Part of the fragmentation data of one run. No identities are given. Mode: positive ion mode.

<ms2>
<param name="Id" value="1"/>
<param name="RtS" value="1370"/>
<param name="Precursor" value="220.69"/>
<mzs>108.9791 109.9479 114.1360 120.8857 125.0645 135.0527 136.9070 138.9878 147.0193 148.0725 148.9803 151.0868 152.0699 158.1632 160.2059 161.1678 162.1537 163.0987 164.2137 165.0008 173.0930 174.1721 175.1151 176.8717 178.2239 179.0216 180.0300 189.1030 191.1836 192.0917 193.0616 199.8549 202.0759 203.0185 204.1388 204.9429</mzs>
<intensities>0.06 0.03 0.04 0.06 0.04 0.06 0.08 0.09 0.07 0.05 0.03 0.11 0.06 0.05 0.14 0.26 0.17 0.11 0.10 0.14 0.03 0.10 0.28 0.17 0.13 0.27 0.05 0.03 0.06 0.21 0.30 0.05 0.92 1.00 0.40 0.08</intensities>
</ms2>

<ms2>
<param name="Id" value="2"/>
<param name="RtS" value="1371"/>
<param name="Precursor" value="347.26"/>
<mzs>151.1314 162.9723 177.0796 201.2234 205.1261 209.0536 214.0689 215.0428 219.2395 220.1725 233.0582 249.2601 255.2588 258.9937 263.2516 269.2129 271.2006 275.1581 283.0417 284.0857 287.1010 288.2571 289.0225 290.9977 301.0525 302.1750 303.0767 304.3622 306.0910 311.1801 314.9666 315.9398 316.8841 319.3173 329.1976 330.0731</mzs>
<intensities>0.04 0.03 0.04 0.04 0.07 0.04 0.11 0.03 0.13 0.03 0.05 0.02 0.06 0.02 0.05 0.04 0.03 0.03 0.03 0.02 0.13 0.04 0.02 0.05 0.15 0.05 0.03 0.04 0.02 0.07 0.06 0.03 0.03 0.06 1.00 0.19</intensities>
</ms2>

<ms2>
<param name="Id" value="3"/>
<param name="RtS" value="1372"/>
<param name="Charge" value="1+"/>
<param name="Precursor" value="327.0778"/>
<mzs>151.1278 151.8941 153.0447 165.0703 170.9796 174.9378 213.0511 214.0684 214.9628 216.0326 217.1485 227.2690 228.1344 229.0688 230.1765 233.0427 233.8689 238.1997 243.1193 250.9955 252.0694 263.1957 266.2501 267.2975 269.3297 270.1412 271.0251 281.1880 282.0842 291.1454 291.8382 292.3384 298.8750 308.3387 309.0946 309.9920</mzs>
<intensities>0.06 0.08 0.13 0.03 0.12 0.04 0.04 0.03 1.00 0.03 0.03 0.12 0.23 0.54 0.04 0.88 0.07 0.03 0.04 0.29 0.03 0.03 0.03 0.04 0.07 0.11 0.03 0.09 0.03 0.17 0.03 0.03 0.03 0.08 0.91 0.07</intensities>
</ms2>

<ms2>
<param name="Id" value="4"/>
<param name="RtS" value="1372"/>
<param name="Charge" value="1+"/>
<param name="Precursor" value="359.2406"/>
<mzs>147.1314 175.0287 188.9898 202.9571 211.2228 211.8411 213.2201 231.1169 232.0661 233.0646 238.2444 245.0479 248.2527 272.0389 280.0463 284.0645 285.2551 290.1874 299.2714 303.0724 312.0218 313.1386 314.1297 315.2767 316.3120 317.1409 322.8948 327.1517 328.1877 331.2521 337.3347 340.3217 341.1939 342.2030 344.0551 345.8019</mzs>
<intensities>0.04 0.03 0.11 0.03 0.03 0.03 0.03 0.13 0.03 0.07 0.03 0.05 0.08 0.04 0.04 0.03 0.07 0.05 0.07 0.05 0.04 0.15 0.07 0.13 0.09 0.03 0.14 0.06 0.04 0.05 0.05 0.06 1.00 0.17 0.03 0.03</intensities>
</ms2>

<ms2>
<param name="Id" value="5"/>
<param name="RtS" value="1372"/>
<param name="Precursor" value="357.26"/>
<mzs>176.8311 201.1400 229.2693 229.9182 242.2149 245.0361 254.0523 258.3066 260.1317 268.0197 273.1543 278.1930 283.1054 287.2118 293.8764 296.8519 298.2312 299.0664 301.2011 311.2593 312.1659 313.3074 314.2108 315.2275 316.2416 319.2103 321.0589 322.2250 325.1897 326.0161 329.1566 330.0070 333.1776 338.3323 339.0881 340.2295</mzs>
<intensities>0.07 0.04 0.07 0.04 0.04 0.04 0.07 0.05 0.04 0.05 0.04 0.06 0.06 0.04 0.03 0.06 0.15 0.06 0.09 0.05 0.09 0.10 0.12 0.05 0.03 0.05 0.32 0.07 0.13 0.08 0.20 0.05 0.04 0.07 1.00 0.28</intensities>
</ms2>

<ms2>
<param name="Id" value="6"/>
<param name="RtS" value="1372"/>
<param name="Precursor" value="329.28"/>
<mzs>113.9031 130.0642 140.0529 152.0534 155.9893 157.8132 158.9209 180.8672 199.9395 203.1923 205.1434 215.2272 216.9915 227.2309 229.2419 230.0722 231.0046 234.2423 239.1427 241.0725 243.1505 257.1406 265.2029 267.0753 269.0910 273.1501 283.1226 284.0121 287.1895 293.1844 296.8236 299.2628 301.1942 302.3244 311.1901 312.0700</mzs>
<intensities>0.47 1.00 0.03 0.05 0.90 0.18 0.02 0.02 0.35 0.05 0.03 0.02 0.03 0.05 0.04 0.02 0.05 0.03 0.05 0.03 0.02 0.04 0.03 0.03 0.20 0.05 0.20 0.04 0.79 0.11 0.03 0.05 0.10 0.03 0.76 0.13</intensities>
</ms2>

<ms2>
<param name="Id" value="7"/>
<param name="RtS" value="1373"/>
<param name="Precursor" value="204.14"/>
<mzs>84.0199 121.9551 125.9096 137.9695 144.0738 146.9008 148.1034 160.0244 162.0757 162.9253 168.0269 172.0813 176.0463 185.9711 187.0288 189.0780</mzs>
<intensities>0.03 0.03 0.50 0.08 0.04 0.02 0.06 0.04 0.09 0.06 0.22 0.02 0.09 0.72 0.09 1.00</intensities>
</ms2>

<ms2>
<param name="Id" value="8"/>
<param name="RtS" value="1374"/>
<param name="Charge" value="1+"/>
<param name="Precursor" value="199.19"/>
<mzs>68.9834 69.9377 72.0727 81.0043 81.9643 84.0346 84.9525 86.0026 93.0689 93.9474 94.9505 96.0807 96.8779 97.9465 100.1098 100.9348 107.0807 107.9620 112.0881 113.9809 121.1475 124.9558 126.0225 128.1024 129.0615 138.9896 139.9355 157.0056 157.9652 162.9393 166.9303 170.0957 171.1008 178.1639 181.1030 181.9694</mzs>
<intensities>0.17 0.06 0.07 0.13 0.16 0.13 0.05 0.10 0.05 0.07 0.11 0.20 0.15 0.16 0.07 0.09 0.10 0.06 0.06 0.05 0.12 0.07 0.11 0.05 0.13 0.11 0.10 0.21 0.08 0.13 0.07 0.09 0.24 0.05 1.00 0.10</intensities>
</ms2>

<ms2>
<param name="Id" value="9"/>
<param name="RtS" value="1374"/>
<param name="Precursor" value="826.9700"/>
<mzs>340.2111 417.9167 421.0686 440.1183 450.2135 483.3009 484.3826 554.0181 595.2129 623.2816 637.5000 641.1913 644.4044 665.2763 666.3036 678.3124 690.3334 694.4523 763.8748 767.3727 773.2500 790.4387 791.4683 808.3463 809.2607 814.4537 815.2602 818.8260</mzs>
<intensities>0.36 0.06 0.35 0.17 0.33 0.10 0.14 0.95 0.39 0.24 0.03 0.14 0.16 0.47 0.72 0.29 0.04 0.17 0.22 0.17 0.05 0.11 0.13 1.00 0.21 0.25 0.35 0.50</intensities>
</ms2>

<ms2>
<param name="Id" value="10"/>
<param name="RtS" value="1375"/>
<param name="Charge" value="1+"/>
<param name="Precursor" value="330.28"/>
<mzs>114.0901 114.9646 130.0432 131.1452 156.0066 157.0341 157.9560 158.9974 171.8959 189.8998 199.9755 202.0841 204.0209 206.9838 217.2119 244.1017 253.0206 257.2786 258.0977 268.3169 270.1416 271.0911 284.0056 285.1485 287.1048 288.1103 289.1854 294.2652 295.1970 300.2057 302.2089 303.1782 312.1031 313.0035 316.1080 321.0742</mzs>
<intensities>0.54 0.19 0.84 0.70 0.49 0.67 0.08 0.06 0.04 0.03 0.15 0.07 0.06 0.03 0.03 0.06 0.04 0.04 0.03 0.04 0.31 0.12 0.15 0.09 0.20 0.67 0.03 0.08 0.06 0.06 0.04 0.03 1.00 0.36 0.08 0.04</intensities>
</ms2>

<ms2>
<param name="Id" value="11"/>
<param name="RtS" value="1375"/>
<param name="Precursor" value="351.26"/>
<mzs>179.9212 213.1443 222.0158 223.0641 235.1818 249.0964 251.1981 262.2274 275.0240 291.0049 293.1825 295.2070 297.0807 305.0246 306.2541 307.1784 309.1863 310.3739 315.1796 319.3217 323.3746 333.0801 334.0344</mzs>
<intensities>0.21 0.02 0.48 0.03 0.02 0.03 0.02 0.03 0.03 0.05 0.04 0.04 0.04 0.08 0.08 0.04 1.00 0.02 0.08 0.03 0.03 0.57 0.06</intensities>
</ms2>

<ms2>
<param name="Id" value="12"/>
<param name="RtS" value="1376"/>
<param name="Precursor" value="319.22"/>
<mzs>124.1332 153.0308 161.1112 191.0335 199.9453 211.1581 217.2406 230.1101 231.2451 233.1296 235.2011 236.8353 239.2439 247.1691 255.2710 257.0900 259.1380 260.1648 261.1670 263.1548 273.1702 275.1011 278.1006 283.1346 286.9649 289.3068 291.3057 292.1315 301.1292 302.2899</mzs>
<intensities>0.02 0.03 0.04 0.02 0.03 0.02 0.04 0.04 0.02 0.09 0.04 0.03 0.05 0.03 0.11 0.06 0.08 0.12 0.03 0.12 0.16 0.17 0.05 0.19 0.03 0.02 0.07 0.03 1.00 0.18</intensities>
</ms2>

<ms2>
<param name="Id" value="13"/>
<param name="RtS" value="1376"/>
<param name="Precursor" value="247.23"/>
<mzs>106.8775 112.9633 120.9100 121.9142 123.9939 137.1238 147.9880 165.1104 173.0610 175.1531 177.1179 187.0316 189.1434 190.1307 191.0256 201.0927 202.0705 203.0950 205.1790 206.0000 210.9753 214.9765 216.1059 218.2565 219.1122 229.0672 230.0686 232.1935 233.8057</mzs>
<intensities>0.24 0.02 0.02 0.04 0.19 0.02 0.02 0.04 0.05 0.03 0.03 0.15 0.03 0.03 0.05 0.10 0.04 0.09 0.06 0.07 0.09 0.03 0.03 0.05 0.20 1.00 0.25 0.04 0.04</intensities>
</ms2>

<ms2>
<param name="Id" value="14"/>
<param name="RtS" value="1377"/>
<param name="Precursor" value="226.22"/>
<mzs>83.9718 85.9014 96.9476 97.9255 100.0415 113.9258 130.0236 143.1537 144.0759 149.0859 151.9610 154.9687 156.0643 166.1124 170.0860 180.0564 180.9369 182.8947 184.0262 184.9456 186.0750 189.8890 196.1999 198.0377 206.1246 208.0152 209.0664 211.0929 213.9016 216.9575</mzs>
<intensities>0.04 0.03 0.29 0.03 0.06 0.02 1.00 0.02 0.03 0.03 0.06 0.02 0.73 0.08 0.06 0.19 0.02 0.07 0.07 0.29 0.02 0.06 0.02 0.18 0.14 0.76 0.26 0.05 0.04 0.18</intensities>
</ms2>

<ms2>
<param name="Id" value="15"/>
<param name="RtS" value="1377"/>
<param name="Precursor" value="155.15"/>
<mzs>72.8745 95.0597 109.0605 112.1182 113.0507 126.8548 137.0114 138.1270</mzs>
<intensities>1.00 0.05 0.08 0.02 0.04 0.04 0.15 0.05</intensities>
</ms2>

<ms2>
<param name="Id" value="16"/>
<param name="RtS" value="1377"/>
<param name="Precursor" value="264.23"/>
<mzs>94.9273 109.0846 123.1573 135.1166 139.9641 142.1048 148.9265 154.0868 160.7992 163.1095 176.9869 178.0056 179.8855 184.1621 191.0200 194.1984 202.0808 204.0215 205.1289 209.9789 215.2251 218.2098 218.9518 220.1097 222.2097 227.8362 232.0814 235.1714 236.0704 246.0859 246.9401 247.8054 256.1654</mzs>
<intensities>0.04 0.12 0.07 0.06 0.07 0.04 0.11 0.02 0.03 0.06 0.05 0.03 0.03 0.02 0.16 0.05 0.04 0.03 1.00 0.02 0.06 0.16 0.04 0.05 0.13 0.04 0.07 0.08 0.09 0.63 0.11 0.02 0.02</intensities>
</ms2>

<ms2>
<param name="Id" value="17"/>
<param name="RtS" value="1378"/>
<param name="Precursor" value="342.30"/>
<mzs>172.0179 174.1964 185.1464 200.0182 214.9294 229.9969 230.9030 237.1299 241.2932 242.1790 243.0343 246.2201 254.1800 257.2742 260.0380 265.1091 272.1644 274.2935 279.1920 282.1961 283.0370 295.2662 296.1335 297.1287 298.1572 299.1823 300.0330 301.1998 306.1288 306.9977 314.2645 320.0585 324.2203 325.1259 326.3789 327.6727</mzs>
<intensities>0.02 0.03 0.04 0.03 0.02 0.04 0.03 0.02 0.02 0.02 0.02 0.02 0.08 0.06 0.03 0.02 0.03 0.02 0.06 0.04 0.06 0.02 0.12 1.00 0.07 0.02 0.03 0.03 0.03 0.03 0.09 0.04 0.82 0.24 0.04 0.07</intensities>
</ms2>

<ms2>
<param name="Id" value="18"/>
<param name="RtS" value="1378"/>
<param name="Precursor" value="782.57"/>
<mzs>247.1996 301.8945 352.8676 356.0563 386.1261 390.1932 420.0770 464.1969 486.2186 505.3126 524.3140 529.1138 537.0412 553.1229 567.2450 568.1938 575.1693 586.0903 604.1926 615.3182 634.3071 650.0801 664.6937 679.1114 685.2100 702.9988 736.8120 738.3119 738.9135 744.4816 747.1643 754.8628 764.3087 765.1404 766.3924 767.8945</mzs>
<intensities>0.05 0.07 0.07 0.10 0.15 0.05 0.06 0.05 0.04 0.10 0.07 0.09 0.04 0.16 0.08 0.05 0.11 0.07 0.11 0.07 0.13 0.07 0.04 0.05 0.16 0.14 0.11 0.10 0.08 0.20 0.08 0.07 1.00 0.09 0.13 0.21</intensities>
</ms2>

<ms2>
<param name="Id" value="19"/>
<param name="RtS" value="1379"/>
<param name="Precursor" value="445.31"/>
<mzs>160.9898 231.1290 266.0163 277.1827 299.3195 305.2442 317.1811 318.1642 333.0786 347.1860 356.3728 359.3014 362.4219 365.1282 374.3370 382.7421 383.3162 385.0921 386.1837 399.3297 400.3473 401.2600 402.3214 403.8992 409.3080 410.3488 413.1163 414.1066 418.1983 426.3128 427.1254 428.1211 428.9687 429.9626 436.1245 438.6847</mzs>
<intensities>0.06 0.04 0.08 0.04 0.08 0.06 0.17 0.08 0.05 0.05 0.04 0.05 0.05 0.06 0.04 0.14 0.10 0.15 0.10 0.36 0.06 0.18 0.24 0.04 0.51 0.09 0.06 0.04 0.07 0.12 1.00 0.50 0.06 0.11 0.08 0.07</intensities>
</ms2>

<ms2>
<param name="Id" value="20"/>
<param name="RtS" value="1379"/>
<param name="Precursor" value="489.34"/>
<mzs>245.1770 257.2100 261.0034 283.1225 296.1608 301.3743 305.3788 336.9726 343.0765 359.4126 360.3099 361.3370 371.3900 373.1933 389.1749 400.4561 401.1965 418.0375 421.1237 426.2423 427.0816 428.3030 429.3351 443.1888 444.1287 445.3324 447.2073 448.2583 453.0528 457.2881 460.3461 462.2520 469.4441 470.5389 471.1455 472.3016</mzs>
<intensities>0.05 0.05 0.07 0.04 0.03 0.04 0.07 0.07 0.04 0.04 0.05 0.10 0.04 0.03 0.04 0.09 0.06 0.05 0.04 0.04 0.09 0.10 0.07 0.10 0.06 0.10 0.04 0.06 0.08 0.09 0.05 0.04 0.08 0.06 1.00 0.31</intensities>
</ms2>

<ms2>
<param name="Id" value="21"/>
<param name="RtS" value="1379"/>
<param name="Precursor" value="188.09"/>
<mzs>60.0443 83.0055 85.9519 88.0698 99.9422 101.9902 109.9258 114.9049 125.9550 128.1314 129.1544 131.0874 134.1552 140.0611 141.9985 143.0188 145.8711 146.9158 156.1648 160.0960 170.0050 173.0604</mzs>
<intensities>0.03 0.03 0.02 0.03 0.05 0.04 0.04 0.02 0.34 0.10 0.06 0.03 0.03 0.03 0.07 0.04 0.12 0.05 0.10 0.09 1.00 0.05</intensities>
</ms2>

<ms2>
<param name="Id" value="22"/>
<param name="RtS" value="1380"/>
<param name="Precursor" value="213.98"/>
<mzs>71.0231 83.1158 88.0412 95.0051 106.0977 117.8374 119.8355 127.9411 130.1482 130.9667 142.1779 144.1789 151.0752 153.0488 154.0699 155.0747 157.1838 158.0434 168.1243 169.0304 169.9233 171.0050 172.1124 172.8287 178.0139 180.0007 181.1168 183.1506 183.8297 186.0649 192.8285 194.9907 196.0635 197.1031 198.0132 210.9250</mzs>
<intensities>0.03 0.05 0.26 0.04 0.03 0.05 0.08 0.06 0.67 0.06 0.05 0.09 0.07 0.04 0.04 0.04 0.11 0.42 0.29 0.12 0.14 0.12 0.42 0.96 0.05 0.07 0.05 0.06 0.05 0.11 0.08 0.52 1.00 0.14 0.07 0.05</intensities>
</ms2>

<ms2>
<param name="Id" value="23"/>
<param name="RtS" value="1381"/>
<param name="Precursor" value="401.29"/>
<mzs>133.1191 171.1765 174.8290 210.9906 219.0316 239.0159 254.1653 265.2630 268.1186 273.2219 274.3121 297.3159 301.1679 316.1590 317.2378 326.1875 327.1424 328.0118 330.9941 334.2628 337.2111 339.0940 341.1908 343.1323 352.7143 354.9773 356.1073 357.1728 359.2217 365.1698 366.2967 369.0742 371.2749 373.1582 383.0942 384.1954</mzs>
<intensities>0.04 0.03 0.04 0.04 0.04 0.06 0.04 0.06 0.03 0.07 0.06 0.03 0.04 0.04 0.03 0.03 0.04 0.04 0.04 0.03 0.06 0.06 0.12 0.03 0.05 0.18 0.18 0.08 0.08 0.22 0.09 0.04 0.07 0.09 1.00 0.20</intensities>
</ms2>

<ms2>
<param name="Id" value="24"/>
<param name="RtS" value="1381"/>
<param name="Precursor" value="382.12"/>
<mzs>165.0790 206.1612 234.1665 235.1596 254.1368 264.2413 281.1716 284.0698 320.3566 322.0258 323.2362 324.3555 329.0518 336.1756 337.3617 338.2469 346.3018 347.0427 352.0842 363.3219 364.1689 365.0620 373.1556</mzs>
<intensities>0.04 0.02 0.03 0.02 0.05 0.04 0.04 0.03 0.03 0.02 0.03 0.04 0.06 0.07 0.02 0.06 0.12 1.00 0.04 0.13 0.52 0.26 0.03</intensities>
</ms2>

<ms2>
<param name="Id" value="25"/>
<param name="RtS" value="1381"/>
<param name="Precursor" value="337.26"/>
<mzs>160.9937 201.0220 209.0605 226.9877 230.0463 234.9941 237.0795 239.0775 267.1377 273.1254 276.1319 277.1018 278.1211 279.2488 282.9375 291.0846 292.1230 293.0799 294.2040 295.3109 296.0074 299.0797 301.1403 302.0657 305.0110 307.2346 309.1059 319.0929 320.1971 321.2189</mzs>
<intensities>0.04 0.02 0.03 0.03 0.02 0.03 0.02 0.03 0.02 0.03 0.05 0.06 0.05 0.03 0.08 0.09 0.11 0.12 0.05 0.03 0.03 0.05 0.15 0.03 0.03 0.03 0.04 1.00 0.24 0.04</intensities>
</ms2>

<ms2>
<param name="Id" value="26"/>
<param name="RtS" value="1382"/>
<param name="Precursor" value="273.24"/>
<mzs>113.8658 130.9350 145.1355 148.0806 160.9326 167.0288 173.0575 175.1037 179.1344 184.9440 189.1519 192.0430 196.8423 199.2161 205.0729 209.2669 212.1054 213.0119 213.9719 215.0589 217.0070 225.9203 227.1255 228.1601 229.2534 230.0239 231.0283 237.1602 241.0165 242.9134 245.2480 246.1380 255.1523 256.1552 258.2395 261.3145</mzs>
<intensities>0.04 0.04 0.05 0.05 0.04 0.05 0.07 0.06 0.04 0.07 0.12 0.04 0.04 0.06 0.04 0.06 0.05 0.15 0.39 0.06 0.08 0.07 0.15 0.08 0.25 0.10 0.19 0.13 0.06 0.04 0.19 0.11 1.00 0.30 0.09 0.04</intensities>
</ms2>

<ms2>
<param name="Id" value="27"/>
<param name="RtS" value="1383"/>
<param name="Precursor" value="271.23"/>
<mzs>134.8493 137.1331 151.0734 173.0748 182.9323 184.9394 197.1195 201.0781 211.1175 213.1759 215.1563 217.1623 223.0837 225.0267 226.2434 227.1010 228.1254 229.2121 230.1786 235.0984 243.0999 253.0949 254.0353 262.2872</mzs>
<intensities>0.03 0.02 0.04 0.02 0.02 0.03 0.03 0.05 0.04 0.03 0.07 0.06 0.02 0.08 0.02 0.04 0.03 0.07 0.03 0.32 0.11 1.00 0.10 0.03</intensities>
</ms2>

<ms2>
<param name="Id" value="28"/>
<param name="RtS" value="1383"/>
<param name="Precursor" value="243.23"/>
<mzs>111.1513 112.9355 127.0577 141.9101 148.0828 157.0174 158.9491 161.0403 168.9448 171.9906 173.1066 175.0076 176.0730 183.0695 184.1699 186.0498 187.1141 193.1078 197.0888 198.1691 199.1560 200.1552 201.0663 202.0404 211.0550 213.2007 214.1139 215.0038 216.2264 225.0836 226.1369</mzs>
<intensities>0.02 0.17 0.04 0.02 0.03 0.02 0.03 0.04 0.53 0.06 0.04 0.02 0.02 0.05 0.02 0.03 0.09 0.04 0.08 0.10 0.03 0.03 0.16 0.02 0.36 0.04 0.06 0.15 0.03 1.00 0.23</intensities>
</ms2>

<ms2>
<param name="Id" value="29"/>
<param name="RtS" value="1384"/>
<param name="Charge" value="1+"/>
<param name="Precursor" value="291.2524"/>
<mzs>88.8777 133.1147 136.9689 147.1336 150.9607 159.0478 164.0572 167.0418 173.9969 180.1574 181.1744 191.1567 192.1895 197.0229 209.1490 212.8915 216.9602 221.2249 224.8410 229.1461 230.0990 231.0984 232.1361 233.0743 234.0477 235.0653 245.0541 246.0079 247.0152 249.0460 254.8552 259.2047 261.1971 263.0503 273.0940 274.0598</mzs>
<intensities>0.13 0.21 0.03 0.03 1.00 0.03 0.03 0.04 0.05 0.03 0.04 0.03 0.04 0.03 0.03 0.03 0.14 0.03 0.03 0.15 0.05 0.11 0.03 0.08 0.05 0.05 0.13 0.13 0.13 0.12 0.04 0.05 0.03 0.05 0.93 0.15</intensities>
</ms2>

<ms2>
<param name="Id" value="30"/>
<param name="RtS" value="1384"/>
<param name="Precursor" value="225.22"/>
<mzs>80.9316 95.0034 97.0793 100.0678 104.8711 108.9839 113.0829 123.0869 124.9377 135.0506 137.1571 146.9290 149.1060 151.0713 165.1795 166.0083 166.9961 168.8692 178.9853 180.0831 181.0688 183.0786 183.9610 189.1816 195.1919 197.1558 204.0586 207.2072 208.0986 210.1053</mzs>
<intensities>0.04 0.16 0.09 0.05 0.04 0.23 0.02 0.17 0.07 0.04 0.13 0.04 0.03 0.18 0.03 0.06 0.03 0.06 0.09 0.09 0.03 0.06 0.07 0.25 0.02 0.06 0.09 1.00 0.17 0.05</intensities>
</ms2>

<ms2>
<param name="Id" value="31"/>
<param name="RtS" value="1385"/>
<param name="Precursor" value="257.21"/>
<mzs>84.0819 140.9931 146.9348 156.0461 157.0553 165.0162 169.1294 172.1887 174.2146 175.0640 179.0742 183.0337 184.9855 186.2327 187.2031 188.1042 195.0645 197.1386 198.0897 199.2157 201.0941 210.8481 212.0882 213.0918 215.1253 216.1552 221.1827 225.2046 228.1517 229.1296 237.2148 238.1934 239.0894 240.0029 242.1537 243.0124</mzs>
<intensities>0.03 0.04 0.05 0.07 0.04 0.02 0.05 0.03 0.03 0.07 0.04 0.03 0.04 0.06 0.02 0.02 0.03 0.11 0.18 0.04 0.05 0.09 0.06 0.09 0.13 0.07 0.09 0.05 0.02 0.21 0.03 0.05 1.00 0.23 0.10 0.04</intensities>
</ms2>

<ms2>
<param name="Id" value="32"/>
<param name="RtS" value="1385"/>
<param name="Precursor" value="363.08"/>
<mzs>162.9769 179.0670 191.0460 192.9519 207.0780 217.2018 220.9536 230.1838 232.8370 235.2973 236.1419 252.9864 257.1142 263.2838 265.2635 275.3355 278.2200 299.1395 302.2693 303.0962 304.3223 304.9930 316.1814 317.0932 318.3654 319.2101 321.9108 326.2206 327.0582 331.2952 333.1011 333.9180 344.2769 345.0648 346.3409 348.7136</mzs>
<intensities>0.05 0.03 0.03 0.04 0.05 0.12 0.02 0.05 0.03 0.06 0.02 0.03 0.03 0.04 0.03 0.03 0.04 0.05 0.06 0.09 0.06 0.04 0.08 0.17 0.08 0.04 0.03 0.04 0.10 0.06 0.07 0.03 0.34 1.00 0.04 0.02</intensities>
</ms2>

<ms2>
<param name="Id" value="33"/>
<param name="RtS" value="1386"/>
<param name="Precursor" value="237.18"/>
<mzs>94.8745 98.9633 111.1120 119.8739 123.1516 127.0120 128.1452 129.0761 131.0688 133.0198 135.1010 138.0009 139.0513 144.8119 146.9912 150.9743 158.9708 163.1750 165.0572 173.2026 175.0868 177.1067 178.2029 178.9754 181.2015 190.9800 193.1206 195.0646 195.8571 201.2448 209.2523 209.8714 215.9566 219.1125 220.1979 222.0625</mzs>
<intensities>0.03 0.04 0.05 0.02 0.03 0.06 0.03 0.31 0.04 0.13 0.04 0.02 0.03 0.03 0.09 0.12 0.04 0.06 0.03 0.03 0.03 0.11 0.12 0.04 0.07 0.19 0.08 0.24 0.06 0.16 0.09 0.03 0.03 1.00 0.08 0.03</intensities>
</ms2>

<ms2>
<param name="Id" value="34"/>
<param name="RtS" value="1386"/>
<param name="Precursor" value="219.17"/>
<mzs>88.9701 106.9941 109.0428 111.0263 121.0179 133.1344 135.0547 137.0833 145.0518 146.1195 147.0830 149.0786 159.0820 161.0623 163.0757 172.9488 174.9625 176.0717 177.0905 178.0427 191.1048 199.0216 201.1685 202.0571 203.1033</mzs>
<intensities>0.03 0.07 0.03 0.04 0.05 0.04 0.17 0.03 0.14 0.11 0.06 0.16 0.13 0.11 0.20 0.19 0.15 0.06 0.23 0.08 0.18 0.03 0.63 0.16 1.00</intensities>
</ms2>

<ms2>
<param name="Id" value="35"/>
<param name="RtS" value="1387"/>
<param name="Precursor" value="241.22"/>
<mzs>78.9097 80.9587 83.0570 92.9829 94.9540 97.0543 106.9700 109.0023 121.0108 123.0484 127.0341 134.0109 135.0190 137.0929 141.0548 149.1369 159.2020 179.2153 181.0445 182.1464 183.1703 185.1077 195.1194 195.9883 197.2069 198.9793 200.0655 200.9865 209.2143 213.0898 213.8775 221.1349 223.0429 224.0475 226.1814</mzs>
<intensities>0.02 0.27 0.04 0.10 0.19 0.06 0.08 0.26 0.02 0.20 0.06 0.02 0.37 0.06 0.08 0.18 0.02 0.08 0.16 0.09 0.03 0.07 0.16 0.08 0.06 0.16 0.03 0.02 0.06 0.27 0.03 0.03 1.00 0.10 0.06</intensities>
</ms2>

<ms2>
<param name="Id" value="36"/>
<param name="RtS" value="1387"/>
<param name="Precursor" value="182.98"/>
<mzs>84.0008 85.1132 85.8914 101.0450 112.9148 121.0966 123.9882 137.1814 139.0678 140.1000 141.0562 141.8763 155.1391 165.0558 166.0854</mzs>
<intensities>0.02 0.02 0.03 0.02 0.05 0.03 0.04 0.07 0.03 0.07 0.11 1.00 0.07 0.31 0.09</intensities>
</ms2>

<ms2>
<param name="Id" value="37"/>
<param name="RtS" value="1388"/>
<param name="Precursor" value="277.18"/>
<mzs>84.8729 121.0594 125.8747 149.1366 157.0783 165.1561 167.0894 170.9915 175.1575 185.0305 189.0557 191.1569 200.1151 200.8004 203.2546 205.0711 206.0487 207.0819 217.0454 218.1885 219.1756 220.9638 231.0595 231.9466 233.1568 234.1501 234.9502 241.2227 242.2792 248.1670 249.0592 255.9811 258.2032 259.0715 260.1599 262.2533</mzs>
<intensities>0.02 0.03 0.03 0.03 0.04 0.03 0.03 0.03 0.04 0.03 0.05 0.04 0.04 0.02 0.04 0.03 0.05 0.05 0.11 0.04 0.04 0.40 0.14 0.02 0.05 0.03 0.16 0.09 0.07 0.09 0.13 0.05 0.04 1.00 0.10 0.03</intensities>
</ms2>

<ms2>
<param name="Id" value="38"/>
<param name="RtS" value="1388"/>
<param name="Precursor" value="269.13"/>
<mzs>81.0584 90.8867 96.9209 105.0082 119.0744 123.0718 131.1189 133.0459 135.1189 144.9959 147.0131 148.9838 159.0554 163.0228 177.0367 181.2258 185.2276 187.1248 188.9787 195.0753 199.2256 208.1439 209.1112 210.0828 212.1724 213.2318 215.0467 223.1094 225.1424 227.1454 228.0961 233.1897 240.0974 241.0158 251.0353 252.2152</mzs>
<intensities>0.06 0.09 0.06 0.08 0.04 0.06 0.08 0.04 0.09 0.05 0.10 0.68 0.06 0.23 0.19 0.04 0.04 0.19 0.07 0.04 0.06 0.04 0.07 0.05 0.06 0.08 0.15 0.14 0.05 0.15 0.04 0.40 0.04 0.15 1.00 0.20</intensities>
</ms2>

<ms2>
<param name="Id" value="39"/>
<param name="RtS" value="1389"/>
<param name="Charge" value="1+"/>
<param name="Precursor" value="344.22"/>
<mzs>133.1585 175.0662 213.1391 217.1601 288.2122 289.1848 325.1747 326.2368 327.2775</mzs>
<intensities>0.02 0.11 0.04 0.02 0.28 0.04 0.21 1.00 0.06</intensities>
</ms2>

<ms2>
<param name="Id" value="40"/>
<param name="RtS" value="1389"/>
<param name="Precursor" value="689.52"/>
<mzs>228.0048 337.1407 339.2483 381.4079 385.1381 425.9655 433.2258 435.3707 472.8632 483.3281 490.4481 509.0555 543.9045 559.9826 561.4346 572.6789 583.2336 589.4407 591.1710 592.7281 595.9482 597.2906 600.3892 602.4143 623.5848 627.1671 643.1901 644.3523 645.2257 652.9622 656.7614 670.2247 671.0085 671.5671 672.3687 679.6642</mzs>
<intensities>0.16 0.08 0.10 0.20 0.21 0.10 0.09 0.08 0.07 0.06 0.07 0.10 0.06 0.06 0.09 0.12 0.07 0.15 0.15 0.12 0.15 0.06 0.08 0.06 0.06 0.21 0.09 0.11 0.16 0.40 0.11 0.27 1.00 0.32 0.39 0.18</intensities>
</ms2>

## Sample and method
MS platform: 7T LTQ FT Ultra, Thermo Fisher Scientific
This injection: method: reverse phase LC, positive ESI, FT-ICR; run type: pooled QC
Data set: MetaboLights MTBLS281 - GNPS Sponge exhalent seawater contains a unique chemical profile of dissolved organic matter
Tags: Coral reef sea water
